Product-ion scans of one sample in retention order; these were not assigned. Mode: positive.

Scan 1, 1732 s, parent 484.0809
M/Z = 246.004 190.033 175.087 264.015 221.075 247.007 187.087 265.018 191.036 176.090 248.001 230.027 206.027 266.011 222.078 236.021 307.053 178.033
RelativeIntensity = 100 93 59 56 35 15 13 10 9 9 8 7 6 6 5 5 5 5

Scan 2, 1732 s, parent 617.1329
M/Z = 221.074 363.080 175.087 190.032 397.066 325.067 364.083 345.069 222.078 191.036 176.091 206.028 307.053 187.087 615.444 349.063 192.029 398.070
RelativeIntensity = 100 91 74 69 28 22 20 18 10 10 9 8 7 7 7 6 5 5

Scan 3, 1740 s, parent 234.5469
M/Z = 216.048 190.032 205.044 128.983 220.067 219.059 191.039 120.044 175.087 221.073 129.990 217.051 137.006 204.048 187.087 215.040 192.046 178.032
RelativeIntensity = 100 69 50 47 45 24 24 17 17 15 14 13 10 10 10 8 7 7

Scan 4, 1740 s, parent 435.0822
M/Z = 288.051 282.058 316.046 254.063 255.070 283.063 435.083 256.079 289.054 432.284 243.071 190.032 242.064 290.048 299.085 256.133 137.006 317.049
RelativeIntensity = 100 83 32 24 17 17 16 16 16 15 14 13 11 11 9 7 7 6

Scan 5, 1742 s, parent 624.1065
M/Z = 298.090 606.098 624.109 299.093 423.029 607.100 475.061 301.059 385.100 202.086 433.068 487.060 190.032 590.121 434.074 403.112 319.054 184.076
RelativeIntensity = 100 31 27 20 16 12 11 9 9 9 9 8 8 8 7 7 7 7

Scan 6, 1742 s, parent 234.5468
M/Z = 216.048 190.032 205.043 220.067 128.983 191.039 219.059 120.045 175.087 221.073 187.087 217.051 204.048 129.990 137.006 192.047 215.041 188.094
RelativeIntensity = 100 79 51 47 41 26 23 19 18 15 13 13 12 12 11 9 8 8

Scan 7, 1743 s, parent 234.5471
M/Z = 216.048 190.032 205.043 220.067 128.983 191.039 219.059 120.045 175.087 187.088 217.051 129.990 221.074 204.048 215.040 137.006 188.095 206.046
RelativeIntensity = 100 86 58 50 40 29 27 22 20 13 12 12 12 12 10 10 8 8

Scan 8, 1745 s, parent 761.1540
M/Z = 624.108 625.111 626.108 423.029 606.098 607.101 590.121 627.110 202.086 475.060 301.059 424.032 433.068 434.074
RelativeIntensity = 100 41 19 17 14 6 6 6 5 5 5 4 4 3

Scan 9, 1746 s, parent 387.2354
M/Z = 219.049 387.236 218.041 190.033 81.031 385.292 169.066 220.051 141.035 191.017 120.044 274.087 221.044 296.333 288.039 307.053 240.153 234.004
RelativeIntensity = 100 97 23 21 17 16 16 13 12 11 10 10 9 8 8 8 8 7

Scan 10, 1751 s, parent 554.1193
M/Z = 226.217 308.294 309.299 417.074 190.032 307.054 418.075 227.222 349.065 325.066 350.069 365.041 554.122 178.033 309.069 377.093 222.022 536.108
RelativeIntensity = 100 79 68 50 48 41 27 25 23 23 22 19 19 17 17 15 14 14

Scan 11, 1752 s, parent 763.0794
M/Z = 381.037 383.052 365.042 384.055 382.040 624.108 366.045 385.049 625.111 234.004 246.005 236.020 626.109 367.040 423.029
RelativeIntensity = 100 100 41 25 23 16 10 10 8 5 4 4 4 4 3

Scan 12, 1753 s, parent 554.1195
M/Z = 308.294 226.217 309.298 227.220 417.073 190.032 349.063 309.068 350.071 307.056 381.038 347.047 325.063 222.022 405.037 234.003 178.033 120.043
RelativeIntensity = 100 97 96 79 72 61 59 33 33 32 31 30 30 28 25 24 22 20

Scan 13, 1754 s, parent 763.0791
M/Z = 383.052 381.036 365.042 384.055 382.039 366.045 385.049 234.005 246.005 624.109 236.020 367.038 626.033
RelativeIntensity = 100 99 43 25 25 10 10 6 5 5 5 4 3

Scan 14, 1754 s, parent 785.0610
M/Z = 405.034 406.037 371.046 407.031 403.019 381.036 372.050
RelativeIntensity = 100 23 18 12 9 3 3

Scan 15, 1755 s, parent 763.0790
M/Z = 381.036 383.052 365.041 384.055 382.039 366.045 385.049 234.004 246.005 236.020 367.039 626.034 120.045 193.019
RelativeIntensity = 100 98 43 25 24 10 10 6 5 5 4 4 3 3

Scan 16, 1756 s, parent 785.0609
M/Z = 405.034 406.037 371.046 407.031 403.018 372.050 381.036
RelativeIntensity = 100 22 17 10 9 4 3

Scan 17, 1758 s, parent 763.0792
M/Z = 381.036 383.052 365.041 382.039 384.055 366.045 385.050 234.005 236.020 246.005 367.039 626.034 120.045 193.019
RelativeIntensity = 100 98 44 24 24 11 10 6 5 5 4 4 3 3

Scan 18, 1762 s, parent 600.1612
M/Z = 431.089 568.136 550.126 391.112 432.093 569.140 551.130 248.020 532.116 309.070 326.072 524.147 359.139 449.099 190.032 419.087 392.115 570.136
RelativeIntensity = 100 82 62 49 28 28 20 20 20 20 18 18 16 14 13 13 12 11

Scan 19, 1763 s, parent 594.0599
M/Z = 576.051 577.054 594.061 578.050 579.050 431.088 550.126
RelativeIntensity = 100 41 32 18 5 4 3

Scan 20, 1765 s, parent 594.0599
M/Z = 576.051 577.054 594.062 578.051 579.052 431.089 459.119
RelativeIntensity = 100 34 32 16 4 4 4

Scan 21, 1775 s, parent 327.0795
M/Z = 190.032 307.054 312.141 204.048 246.059 308.057 242.064 120.044 191.037 309.069 137.005 128.053 298.053 241.056 224.053 172.043 232.043 228.048
RelativeIntensity = 100 65 60 38 19 17 17 15 13 11 11 11 11 10 9 9 9 8

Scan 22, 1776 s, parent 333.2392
M/Z = 331.156 330.153 190.032 191.037 284.201 313.145 204.047 314.157 333.241 312.143 120.045 102.037 178.032 288.040 205.051 242.064 137.005 202.032
RelativeIntensity = 100 99 66 21 15 15 13 12 12 11 9 8 8 8 8 8 8 7

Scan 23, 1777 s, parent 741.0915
M/Z = 741.094 465.102 307.052 325.065 479.118 296.331 103.021 195.002 178.032 506.067 273.070 299.064 383.052 308.059 221.077 347.047 480.119 191.038
RelativeIntensity = 100 24 23 22 20 19 16 15 12 9 9 9 8 8 8 7 7 7

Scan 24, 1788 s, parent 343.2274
M/Z = 307.054 190.033 330.118 298.090 341.266 343.228 308.057 120.045 174.056 191.041 289.045 299.097 331.119 263.086 305.216 178.034 246.058 256.080
RelativeIntensity = 100 55 53 37 31 29 26 24 22 21 20 20 19 19 16 15 14 14

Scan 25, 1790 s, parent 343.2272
M/Z = 307.053 190.032 330.116 343.228 298.090 341.266 178.032 247.087 120.044 289.047 308.057 230.028 191.039 263.083 234.006 174.056 186.054 246.058
RelativeIntensity = 100 37 35 33 30 24 21 19 19 17 16 15 14 14 12 12 12 11

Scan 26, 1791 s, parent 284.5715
M/Z = 178.033 282.223 190.031 191.038 120.044 186.056 244.078 243.073 203.026 137.005 71.086 174.056 242.248 260.075 278.063 214.086 187.054 200.070
RelativeIntensity = 100 78 67 49 47 41 35 35 19 19 18 16 16 16 15 13 12 11

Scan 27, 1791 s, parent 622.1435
M/Z = 471.081 472.085 590.118 325.067 473.078 427.092 449.100 591.122 419.082 592.119 190.032 469.160 401.093 307.056
RelativeIntensity = 100 26 24 15 11 10 9 8 5 4 4 4 3 3

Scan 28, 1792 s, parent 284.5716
M/Z = 282.222 178.032 190.032 186.055 191.040 243.071 120.044 243.135 214.067 85.101 188.072 244.077 81.069 137.004 179.034 203.029 233.901 260.072
RelativeIntensity = 100 23 18 16 15 12 7 5 5 5 5 5 4 4 4 4 4 4

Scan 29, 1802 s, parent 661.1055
M/Z = 423.030 424.033 190.032 246.005 221.075 425.027 377.042 219.059 521.457 279.062 100.022 383.051 319.988 220.066 175.087 222.004 612.054 597.109
RelativeIntensity = 100 25 20 18 15 15 14 14 11 9 7 7 6 6 6 5 5 4

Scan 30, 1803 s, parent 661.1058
M/Z = 423.030 424.033 190.032 246.005 221.075 425.027 377.042 219.059 279.062 521.458 383.052 100.022 175.087 319.988 220.066 542.069 222.005 612.053
RelativeIntensity = 100 28 19 17 16 16 15 13 9 8 7 7 6 5 5 4 4 4

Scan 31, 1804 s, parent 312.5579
M/Z = 240.138 298.217 270.280 241.146 256.133 226.123 190.032 234.005 271.283 238.123 239.129 175.087 256.264 221.076 174.057 262.000 120.045 242.150
RelativeIntensity = 100 73 72 60 37 24 21 20 18 16 14 13 11 10 10 9 9 9

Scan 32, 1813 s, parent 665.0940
M/Z = 665.095 492.048 494.062 521.458 493.051 593.110 495.066 522.459 523.474 548.038 190.033 328.228 518.996 144.044 594.115 349.064 496.068 424.031
RelativeIntensity = 100 53 35 20 16 14 13 9 8 7 5 5 5 5 4 4 4 4

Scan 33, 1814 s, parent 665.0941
M/Z = 665.096 492.047 494.064 521.457 493.052 593.111 495.067 190.032 522.460 523.470 548.039 496.065 594.112 520.044 307.054 518.998 191.036 221.074
RelativeIntensity = 100 45 32 17 14 12 10 9 9 8 7 5 5 4 4 3 3 3

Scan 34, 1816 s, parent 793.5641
M/Z = 793.566 549.490 325.066 692.221 347.046 351.080 550.492 349.066 570.066 307.053 654.143 653.143 190.034 381.039 418.044 624.054 761.105 234.051
RelativeIntensity = 100 3 2 2 2 2 2 1 1 1 1 1 1 1 1 1 1 1

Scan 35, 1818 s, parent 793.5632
M/Z = 793.565 549.489 307.054 351.080 692.221 325.066 550.495 347.045 349.066 415.042 234.050 283.264 381.038 654.137 761.098 655.404 326.069 416.050
RelativeIntensity = 100 3 2 2 1 1 1 1 1 1 1 1 1 1 1 1 1 1

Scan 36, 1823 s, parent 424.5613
M/Z = 190.032 175.087 221.075 191.036 187.087 176.090 405.037 349.067 192.028 289.031 275.031 222.078
RelativeIntensity = 100 68 27 12 10 7 6 5 4 3 3 3

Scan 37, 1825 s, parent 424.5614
M/Z = 190.032 175.087 221.075 191.036 187.087 176.090 405.038 192.028 222.078 289.031 349.064 178.033 275.032 224.020
RelativeIntensity = 100 68 27 11 10 8 7 4 4 4 4 4 3 3

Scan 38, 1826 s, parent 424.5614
M/Z = 190.032 175.087 221.075 187.087 191.036 405.037 176.090 192.028 289.031 349.065 298.037 222.077 224.020
RelativeIntensity = 100 75 31 13 12 9 8 5 5 4 4 3 3

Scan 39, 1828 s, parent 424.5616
M/Z = 190.032 175.087 221.075 191.036 187.087 405.037 176.090 192.028 349.065 178.032 224.020 222.078 387.026 289.031 298.037
RelativeIntensity = 100 68 30 12 12 9 8 5 4 4 4 4 3 3 3

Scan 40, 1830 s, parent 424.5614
M/Z = 190.032 175.087 221.075 219.059 191.036 187.087 405.037 176.090 349.064 224.021 178.033 222.078 192.028
RelativeIntensity = 100 69 28 15 13 13 11 8 6 4 4 3 3

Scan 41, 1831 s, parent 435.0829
M/Z = 288.052 282.059 255.071 289.054 254.064 316.047 302.158 256.079 283.064 435.084 290.048 190.032 243.071 242.063 299.086 137.006
RelativeIntensity = 100 39 18 17 16 15 14 10 10 9 9 8 7 7 3 3

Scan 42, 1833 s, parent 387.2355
M/Z = 372.199 190.032 387.236 344.206 385.293 204.047 218.027 232.043 191.041 159.044 373.204 178.031 330.188 192.048 354.188 158.036 203.028 120.044
RelativeIntensity = 100 50 38 37 26 25 23 23 17 16 14 14 13 10 9 9 8 8

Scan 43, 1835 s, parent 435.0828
M/Z = 288.051 282.059 289.054 255.071 316.047 254.064 256.079 290.048 283.063 435.083 243.071 242.064 190.033 137.006 299.086 317.050
RelativeIntensity = 100 38 16 16 16 14 9 9 9 9 7 7 5 4 4 3

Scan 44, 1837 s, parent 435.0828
M/Z = 288.051 282.059 255.071 289.055 316.046 254.064 290.048 283.063 256.079 435.084 243.071 242.064 190.033 299.085 317.050
RelativeIntensity = 100 41 17 16 16 14 9 9 9 8 8 6 6 4 3

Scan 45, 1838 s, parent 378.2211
M/Z = 105.070 234.004 196.113 191.040 274.160 106.074 261.999 288.039 190.033 289.046 180.082 120.045 197.116 178.032 273.154
RelativeIntensity = 100 18 13 10 9 8 6 6 5 4 4 3 3 3 3

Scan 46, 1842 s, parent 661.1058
M/Z = 190.033 279.063 221.075 542.071 423.030 521.458 441.040 100.022 309.069 244.079 482.068 382.045 383.052 191.036 454.071 381.037 175.087 317.042
RelativeIntensity = 100 57 31 29 25 23 23 23 20 19 18 17 17 15 13 13 12 11

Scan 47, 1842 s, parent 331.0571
M/Z = 190.033 230.027 224.020 178.032 235.013 100.022 102.037 236.019 194.027 175.086 191.039 260.021 322.003 180.048 244.079 289.047 243.071 221.075
RelativeIntensity = 100 40 40 37 35 33 29 25 24 21 21 19 17 14 13 13 13 13

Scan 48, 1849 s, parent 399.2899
M/Z = 203.072 399.291 190.033 202.064 175.087 204.075 191.037 221.074 187.087 205.067 356.086 120.044 222.005
RelativeIntensity = 100 40 39 24 18 9 6 4 4 4 4 3 3

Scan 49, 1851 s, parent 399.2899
M/Z = 203.072 399.291 202.064 190.032 204.075 175.087 191.037 205.067
RelativeIntensity = 100 42 21 21 10 10 3 3

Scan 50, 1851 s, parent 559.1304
M/Z = 559.132 357.068 287.008 225.061 301.062 358.070 223.065 285.010 224.064 356.070 73.047 299.061 190.032 355.071 286.010 307.053 283.051 300.063
RelativeIntensity = 100 10 5 5 5 5 4 4 4 4 3 3 3 3 2 2 2 2

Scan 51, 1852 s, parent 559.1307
M/Z = 559.132 357.069 358.069 223.064 225.062 287.008 356.071 301.059 73.047 355.071 285.010 224.064 299.062 268.998 286.010 225.044 283.049 302.060
RelativeIntensity = 100 8 4 4 3 3 3 3 3 2 2 2 2 2 2 2 1 1

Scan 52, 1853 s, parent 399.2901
M/Z = 203.072 399.291 202.064 190.032 175.087 204.075 205.068
RelativeIntensity = 100 42 23 17 9 8 4

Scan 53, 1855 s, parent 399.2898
M/Z = 203.072 399.291 190.032 202.064 175.087 204.075 191.036 205.068 187.087 221.075
RelativeIntensity = 100 44 27 23 16 9 5 4 4 3

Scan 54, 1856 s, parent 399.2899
M/Z = 203.072 190.032 399.291 175.087 202.064 204.074 191.037 187.087 221.075 356.086 176.090 222.004 205.068 178.033 153.089
RelativeIntensity = 100 47 43 29 22 8 6 6 6 5 4 4 4 4 3

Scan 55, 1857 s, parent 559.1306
M/Z = 559.132 357.068 223.064 358.069 301.060 225.062 287.008 356.070 73.047 224.065 285.011 355.070 299.062 286.011 300.062 359.066 117.031 190.032
RelativeIntensity = 100 12 7 7 6 5 5 4 4 4 4 4 3 3 2 2 2 2

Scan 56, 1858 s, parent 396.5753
M/Z = 190.032 203.072 175.087 221.075 191.038 187.087 202.063 176.090 222.005 381.036 178.033 204.075 189.049 222.078 307.054 192.028 395.052 289.047
RelativeIntensity = 100 78 70 31 15 10 9 8 7 7 7 6 6 5 5 5 5 5

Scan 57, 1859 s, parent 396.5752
M/Z = 190.032 203.072 175.087 221.074 191.037 187.087 222.004 202.064 176.091 381.035 289.047 189.049 178.033 307.054 192.029 204.075 356.086 227.027
RelativeIntensity = 100 75 65 26 16 14 9 8 7 7 7 6 6 5 5 5 4 4

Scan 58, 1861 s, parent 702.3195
M/Z = 702.322 564.099 466.073 375.071 374.066 450.040 325.065 307.054 565.101 377.088 326.072 376.077 190.033 566.098 451.044 564.506 467.077 221.074
RelativeIntensity = 100 23 21 18 17 14 14 8 8 8 7 7 6 6 5 5 5 4

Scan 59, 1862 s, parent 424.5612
M/Z = 190.032 175.087 221.075 288.039 314.212 191.037 383.052 187.087 219.059 234.005 389.041 405.037 176.090 289.044 395.052 222.005 231.989 307.054
RelativeIntensity = 100 58 24 19 15 15 12 11 9 7 7 7 7 6 5 5 5 5

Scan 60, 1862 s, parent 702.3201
M/Z = 702.322 466.072 450.040 326.071 564.098 375.072 325.065 467.075 374.066 564.505 190.032 451.041 307.053 327.074 376.072 452.035 221.074 565.102
RelativeIntensity = 100 25 17 8 8 8 7 6 5 5 4 4 4 4 3 3 3 3

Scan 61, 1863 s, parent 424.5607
M/Z = 190.032 175.087 221.075 191.037 314.212 187.086 389.041 219.059 234.004 405.036 176.090 395.052 222.004 288.039 349.064 423.029 192.028 307.054
RelativeIntensity = 100 63 26 14 10 10 9 8 8 7 6 6 6 5 5 5 5 5

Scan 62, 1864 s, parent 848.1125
M/Z = 628.049 221.075 629.052 175.086 630.047 594.062 190.032 595.067 219.059 631.049 610.039 596.067 222.078 407.053 437.008 423.029 405.036 563.097
RelativeIntensity = 100 45 40 25 24 23 16 16 9 9 7 7 7 6 5 5 5 5

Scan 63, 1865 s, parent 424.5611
M/Z = 190.032 175.087 221.075 191.037 187.087 219.059 389.041 405.036 176.090 395.052 314.212 234.004 222.004 387.027 349.065 423.029 231.989 418.998
RelativeIntensity = 100 70 23 14 10 10 10 9 8 7 7 6 6 6 5 5 5 4

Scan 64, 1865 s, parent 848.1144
M/Z = 628.049 221.074 629.052 630.048 175.087 594.062 190.032 595.066 219.059 631.049 610.041 596.066 407.052 222.078 437.008 576.051 395.052 423.029
RelativeIntensity = 100 43 40 22 22 21 17 17 9 8 7 7 6 6 5 5 5 5

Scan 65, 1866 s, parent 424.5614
M/Z = 190.032 175.087 221.075 191.037 219.059 187.087 389.042 405.036 176.090 234.004 222.004 387.026 395.052 349.065 314.212 231.989 418.998 192.029
RelativeIntensity = 100 74 23 14 11 10 9 8 7 7 6 6 6 6 6 5 4 4

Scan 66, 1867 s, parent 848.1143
M/Z = 628.049 221.075 629.052 630.048 175.087 594.062 595.068 190.032 219.059 631.049 407.052 222.078 610.038 596.066 437.008 349.065 405.037 395.052
RelativeIntensity = 100 41 40 24 24 23 19 15 9 8 7 7 7 6 5 5 5 5

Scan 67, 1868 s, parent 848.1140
M/Z = 628.049 221.075 629.052 630.048 175.087 594.062 190.032 595.066 219.059 610.039 407.052 631.049 596.066 405.037 222.078 563.095 423.030 438.015
RelativeIntensity = 100 43 41 25 22 21 16 14 12 7 7 6 6 5 5 5 5 4

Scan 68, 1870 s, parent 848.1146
M/Z = 628.050 221.074 629.052 630.048 175.087 594.061 219.059 595.067 190.033 631.050 222.078 610.039 437.008 407.052 423.029 596.070 576.050 405.037
RelativeIntensity = 100 42 40 23 21 20 19 14 14 7 7 6 5 5 5 5 5 5

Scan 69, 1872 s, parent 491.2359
M/Z = 296.201 314.212 178.032 297.205 315.215 491.237 179.036 298.208
RelativeIntensity = 100 84 36 23 19 3 3 3

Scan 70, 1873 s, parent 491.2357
M/Z = 296.201 314.212 178.032 297.204 315.215 179.035
RelativeIntensity = 100 84 32 22 19 4

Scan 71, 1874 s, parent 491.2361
M/Z = 296.201 314.212 178.032 297.205 315.215 179.035
RelativeIntensity = 100 78 33 22 19 4

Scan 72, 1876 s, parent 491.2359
M/Z = 296.201 314.212 178.032 297.205 315.215 179.036
RelativeIntensity = 100 82 33 23 19 4

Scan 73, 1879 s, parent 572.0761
M/Z = 190.032 325.064 383.053 349.065 221.074 227.199 288.041 569.401 381.037 307.056 569.502 236.022 377.042 95.087 326.066 222.007 235.010 222.022
RelativeIntensity = 100 33 29 28 27 27 24 24 23 23 21 19 19 18 17 16 16 15

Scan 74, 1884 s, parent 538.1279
M/Z = 190.032 175.087 221.074 318.062 219.059 222.078 191.036 187.087 307.054 176.090 290.067 246.005 204.048 319.064 192.029 223.070 178.033 402.190
RelativeIntensity = 100 62 62 35 9 9 9 9 8 8 6 5 5 5 4 4 4 3

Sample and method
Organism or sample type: Pseudomonas aeruginosa
Instrument: maXis
Study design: Paired omics dataset of Pseudomonas, Streptomyces and Nocardia strains grown in different media, with medium controls and blanks. Metabolites were profiled by LC-MS for molecular networking.
Preparation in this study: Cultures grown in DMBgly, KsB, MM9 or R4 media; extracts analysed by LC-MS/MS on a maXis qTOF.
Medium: DMBgly
Strain: TUEPA
Title: Dataset Creation from GNPS Molcular Networking - Pseudomonas, streptomycetes, and Nocardia spp.
